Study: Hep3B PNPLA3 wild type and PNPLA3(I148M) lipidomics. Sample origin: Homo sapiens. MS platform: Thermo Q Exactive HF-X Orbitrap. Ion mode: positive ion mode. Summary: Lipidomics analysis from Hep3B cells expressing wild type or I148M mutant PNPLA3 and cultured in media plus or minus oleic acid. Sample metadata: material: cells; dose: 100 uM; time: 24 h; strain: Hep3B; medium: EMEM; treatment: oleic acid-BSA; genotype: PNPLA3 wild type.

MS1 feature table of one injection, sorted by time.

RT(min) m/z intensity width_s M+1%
21.69 930.8470 1.2e6 5 -
21.69 1000.9113 1.2e6 5 -
21.69 923.8820 1.1e6 4 -
21.70 1338.2736 4.4e6 4 107
21.70 663.6076 3.1e6 4 -
21.70 680.6333 3.1e6 4 -
21.70 1539.4805 2.9e6 4 -
21.70 758.6797 2.6e6 4 -
21.70 381.3512 2.3e6 4 -
21.70 217.1045 1.1e6 7 -
21.70 420.3182 7.9e5 5 -
21.70 256.2633 6.6e5 4 -
21.72 1331.2279 3.8e6 4 64
21.72 1352.2925 2.2e6 7 118
21.72 1318.3038 2.2e6 4 -
21.72 1300.2632 1.6e6 4 -
21.72 391.2839 1.4e6 4 -
21.73 371.4346 4.3e6 8 -
21.73 674.6705 4.3e6 5 -
21.73 367.2850 4.0e6 8 -
21.73 1982.9146 1.8e6 5 -
21.75 1309.2512 6.7e6 6 107
21.75 299.2730 2.8e6 6 -
21.75 219.7604 2.0e6 5 -
21.75 235.2418 1.8e6 6 -
21.75 219.6492 1.3e6 6 -
21.75 368.2796 1.1e6 7 -
21.75 372.4466 1.0e6 7 -
21.76 247.2417 6.3e6 7 28
21.76 203.1794 5.7e6 6 14
21.76 217.1949 4.5e6 6 20
21.76 261.2573 4.4e6 6 23
21.76 214.4064 3.5e6 6 -
21.76 245.2261 3.3e6 6 -
21.76 651.6066 3.1e6 6 -
21.76 285.2573 2.4e6 6 -
21.76 221.2262 2.3e6 6 -
21.76 327.3042 2.1e6 6 -
21.76 737.6951 1.5e6 6 -
21.76 219.8720 1.5e6 6 -
21.76 219.7667 1.2e6 6 -
21.76 302.7923 1.1e6 8 -
21.76 241.1948 9.9e5 6 -
21.76 1027.9117 8.5e5 15 -
21.78 233.2262 7.7e6 6 18
21.78 201.1636 6.1e6 6 25
21.78 219.2106 5.7e6 6 23
21.78 313.2885 4.7e6 6 -
21.78 205.1949 3.6e6 6 -
21.78 218.9776 3.3e6 6 -
21.78 652.6103 2.4e6 5 -
21.78 219.0892 2.3e6 6 -
21.78 218.8662 2.3e6 5 60
21.78 255.2105 2.2e6 7 -
21.78 218.9843 1.7e6 4 -
21.78 271.2415 1.5e6 7 -
21.78 207.2105 1.5e6 6 -
21.78 246.2294 1.2e6 10 -
21.78 329.8124 1.1e6 4 -
21.78 231.2105 1.1e6 6 -
21.78 249.2572 1.0e6 6 -
21.78 1060.9250 9.3e5 7 -
21.79 673.5887 2.9e6 7 49
21.79 386.3774 1.6e6 7 -
21.79 330.0537 9.3e5 5 -
21.79 739.7029 8.3e5 35 -
21.81 1324.1824 4.8e6 6 99
21.81 663.4532 4.1e6 18 47
21.81 724.6603 1.3e6 7 -
21.81 689.5634 1.0e6 4 -
21.81 996.8957 7.8e5 4 -
21.82 998.9104 4.4e6 5 66
21.82 723.5112 1.3e6 12 -
21.82 951.8343 9.7e5 5 -
21.82 681.4831 8.3e5 6 -
21.82 672.5255 5.7e5 6 -
21.84 1062.9413 6.7e6 5 74
21.84 1943.8198 6.6e6 4 163
21.84 850.7849 5.2e6 4 -
21.84 848.7699 4.0e6 4 -
21.84 874.7853 3.8e6 4 -
21.84 419.3153 3.5e6 129 30
21.84 1333.2494 3.2e6 4 76
21.84 930.8479 2.8e6 4 70
21.84 1276.1906 1.9e6 3 106
21.84 925.8183 1.1e6 4 -
21.84 890.8532 1.0e6 7 -
21.84 256.2633 9.0e5 111 -
21.84 1959.8405 7.8e5 5 -
21.84 1397.2804 7.1e5 5 -
21.85 1300.2620 4.7e6 5 89
21.85 1005.8569 1.1e6 14 73
21.85 684.6587 6.4e5 6 -
21.87 1896.7526 3.2e6 4 133
21.87 301.2885 2.7e6 5 -
21.87 1272.1550 2.7e6 5 102
21.87 680.4799 1.9e6 16 -
21.87 210.4175 1.4e6 4 -
21.87 591.5704 8.4e5 5 -
21.87 1034.9688 6.9e5 5 -
21.87 371.3153 5.7e5 7 -
21.89 1931.8172 5.8e6 5 134
21.89 1034.9107 4.3e6 5 85
21.89 729.6589 2.5e6 196 55
21.89 864.8386 2.0e6 6 67
21.89 1996.8545 1.8e6 4 -
21.89 993.9364 1.7e6 4 72
21.89 1290.2086 1.7e6 5 88
21.89 210.1945 1.4e6 4 -
21.89 1024.9262 9.8e5 5 79
21.89 637.6231 6.4e5 5 -
21.90 1036.9245 7.3e6 8 62
21.90 751.6360 4.0e6 5 50
21.90 1475.3307 2.5e6 4 93
21.90 1009.8994 1.6e6 4 -
21.90 1411.2962 1.5e6 5 85
21.90 584.4730 1.0e6 192 -
21.90 1995.8480 9.1e5 6 -
21.91 1715.5576 3.2e6 6 87
21.91 659.5981 1.5e6 9 -
21.91 1008.8959 1.3e6 5 -
21.91 969.8883 1.3e6 6 50
21.91 1614.5099 9.6e5 6 -
21.91 628.4985 8.1e5 12 -
21.93 603.5340 8.1e6 5 41
21.93 1007.8407 7.8e6 5 65
21.93 1028.9589 3.6e6 5 59
21.93 996.0401 3.5e6 5 -
21.93 978.8984 2.7e6 5 -
21.93 997.0574 2.4e6 5 -
21.93 214.4039 2.4e6 6 -
21.93 246.7226 2.0e6 5 -
21.93 1027.9397 2.0e6 5 -
21.93 246.7304 1.4e6 5 -
21.93 246.9738 1.1e6 5 -
21.93 512.3007 7.2e5 191 -
21.93 408.3682 7.1e5 69 -
21.93 685.6572 7.1e5 5 -
21.93 714.6549 5.5e5 17 -
21.95 246.9809 9.0e5 6 -
21.95 279.0929 5.8e5 17 -
21.96 969.6590 3.1e6 4 -
21.96 952.2471 2.8e6 4 -
21.96 953.2375 2.1e6 4 -
21.96 1626.5144 1.1e6 4 -
21.96 240.2189 1.1e6 6 -
21.96 240.4702 8.9e5 5 -
21.96 240.2260 7.9e5 6 -
21.96 302.7878 7.6e5 7 -
21.96 686.6559 7.1e5 14 -
21.98 661.6124 7.4e6 8 53
21.98 1903.7585 5.9e6 5 160
21.98 577.5183 5.9e6 5 40
21.98 981.8233 5.2e6 8 70
21.98 667.6130 4.1e6 192 -
21.98 240.4766 7.1e5 5 -
21.99 1310.2547 2.7e6 4 48
21.99 1335.2629 2.2e6 4 75
21.99 1877.7418 2.1e6 7 139
21.99 371.3677 1.5e6 4 -
21.99 551.5031 1.2e6 5 -
21.99 1088.9576 1.0e6 6 -
21.99 713.6548 1.0e6 191 -
21.99 724.5145 5.7e5 5 -
22.00 1321.2484 3.0e6 5 93
22.00 1296.2366 2.1e6 4 -
22.00 702.6502 2.0e6 192 -
22.00 633.5811 1.2e6 7 -
22.00 1625.5097 1.1e6 6 -
22.00 565.5664 1.0e6 193 -
22.00 452.3944 8.8e5 193 -
22.00 1599.4958 7.7e5 4 141
22.00 1006.8594 7.6e5 5 -
22.00 1627.5163 7.3e5 4 -
22.02 703.6256 6.2e6 193 -
22.02 1348.2675 1.2e6 7 -
22.02 556.4416 1.2e6 34 -
22.02 1017.8770 1.2e6 7 72
22.02 1411.2976 8.3e5 4 -
22.02 943.2948 7.8e5 6 -
22.02 527.4344 6.0e5 9 -
22.03 657.5926 3.4e6 193 53
22.03 699.6034 2.9e6 192 -
22.03 777.6517 1.3e6 4 57
22.03 605.5473 1.0e6 10 -
22.03 1717.5642 9.9e5 4 -
22.03 1437.3118 8.7e5 4 130
22.03 1689.5422 7.7e5 4 -
22.03 926.5756 6.7e5 6 -
22.05 955.8084 2.3e6 9 66
22.05 707.6053 1.2e6 207 -
22.05 878.8118 7.9e5 56 -
22.05 935.7719 7.3e5 6 -
22.05 468.3892 6.7e5 38 -
22.05 1691.5502 6.2e5 4 -
22.06 991.9132 2.4e6 8 75
22.06 1851.7258 1.0e6 5 99
22.06 916.8691 6.6e5 8 63
22.06 1068.9536 5.7e5 8 -
22.08 1064.9568 3.8e6 9 79
